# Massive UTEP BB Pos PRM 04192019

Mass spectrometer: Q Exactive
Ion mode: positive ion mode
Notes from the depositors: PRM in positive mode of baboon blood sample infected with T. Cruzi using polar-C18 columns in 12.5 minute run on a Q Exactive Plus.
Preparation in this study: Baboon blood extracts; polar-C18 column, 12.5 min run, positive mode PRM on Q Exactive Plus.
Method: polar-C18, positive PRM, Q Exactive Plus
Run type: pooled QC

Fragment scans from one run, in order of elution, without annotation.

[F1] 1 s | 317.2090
	51.9407		20
	55.9351		26
	72.9377		30
	113.9636		30
	180.8879		51
	197.8908		25
	198.8537		20
	206.8875		41
	208.8831		100
	224.8980		24
	226.8927		54
	236.8771		25
	275.8872		20
	285.8361		20
	293.8978		21
	296.8271		23
	306.8109		65
	312.8224		25

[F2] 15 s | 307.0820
	70.0613		3
	90.9770		30
	110.9311		3
	132.0031		23
	132.9127		5
	164.9200		100
	187.9727		7
	219.9452		10

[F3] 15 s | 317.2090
	95.0607		10
	107.0607		11
	122.0714		19
	136.0368		8
	143.0314		14
	152.0816		48
	176.0817		14
	180.8941		100
	191.0403		10
	191.0765		54
	197.0892		54
	198.0873		33
	206.0921		11
	222.0874		15
	248.8815		25
	252.0971		17
	282.1074		8
	300.1194		10

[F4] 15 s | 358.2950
	96.9221		13
	164.9203		100
	186.9117		4
	222.8789		29
	232.9083		12
	244.8701		2
	290.8661		11

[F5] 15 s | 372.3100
	62.9824		18
	80.9484		53
	82.9455		17
	90.9771		49
	98.9192		8
	100.9172		14
	120.0032		100
	164.9206		9
	177.0608		8
	183.9962		8
	186.9117		51
	194.0785		18
	235.9570		37
	236.9081		10
	245.9487		7
	246.8687		13
	303.9445		21
	314.1212		31

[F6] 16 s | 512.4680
	80.9483		100
	82.9453		90
	90.9769		6
	96.9221		9
	140.9032		7
	150.0133		6
	191.0402		12
	198.8621		11
	200.8587		11
	206.8934		6
	208.8907		15
	221.0183		6
	256.8202		9
	258.8172		18
	260.8145		7
	266.8494		10
	268.8460		9
	280.0919		12

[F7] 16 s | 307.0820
	62.9823		4
	70.0616		3
	80.9483		3
	104.9928		4
	112.8956		5
	118.0864		9
	132.0030		10
	134.0186		9
	140.0684		4
	162.9976		6
	173.0299		7
	180.8935		8
	181.0081		12
	187.9725		3
	189.1346		4
	191.0402		100
	191.0762		13
	219.9446		4

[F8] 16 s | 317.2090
	80.9483		100
	82.9453		68
	134.0187		6
	138.9068		2
	140.0683		3
	140.9031		5
	173.0294		3
	181.0077		3
	191.0402		52
	191.0764		5
	196.8653		2
	197.0891		2
	198.8620		10
	200.8589		5
	256.8204		3
	258.8172		4

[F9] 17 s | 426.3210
	62.9825		6
	80.9484		30
	82.9454		6
	96.9221		100
	112.8957		8
	114.8932		8
	120.0034		10
	134.0188		34
	140.0677		12
	164.0288		9
	164.9201		29
	181.0083		7
	191.0403		68
	191.0764		8
	192.0428		9
	232.8949		30
	280.0916		6
	290.8653		10

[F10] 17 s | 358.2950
	62.9824		4
	80.9483		13
	96.9221		100
	104.9925		4
	106.9508		3
	120.0033		6
	125.0211		11
	164.0291		9
	164.9202		38
	184.0944		27
	186.9117		3
	197.1006		3
	221.1009		5
	222.8800		9
	232.8934		10
	239.1112		12
	245.0743		4
	290.8660		4

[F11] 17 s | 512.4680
	80.9483		100
	82.9454		73
	90.9771		6
	96.9221		14
	134.0188		5
	140.9034		6
	150.0138		5
	160.0344		14
	191.0402		10
	198.8623		8
	200.8586		7
	208.8908		12
	216.9223		9
	256.8206		6
	258.8178		17
	260.8143		6
	266.8494		8
	268.8462		9

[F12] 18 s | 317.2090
	62.9824		15
	80.9483		100
	82.9453		62
	134.0190		5
	154.9690		39
	173.0297		5
	181.0081		11
	191.0402		79
	191.0763		6
	194.9614		6
	198.8619		11
	200.8592		5
	200.9743		6
	212.9718		12
	238.9507		5
	258.9336		5
	258.9794		6
	280.9616		19
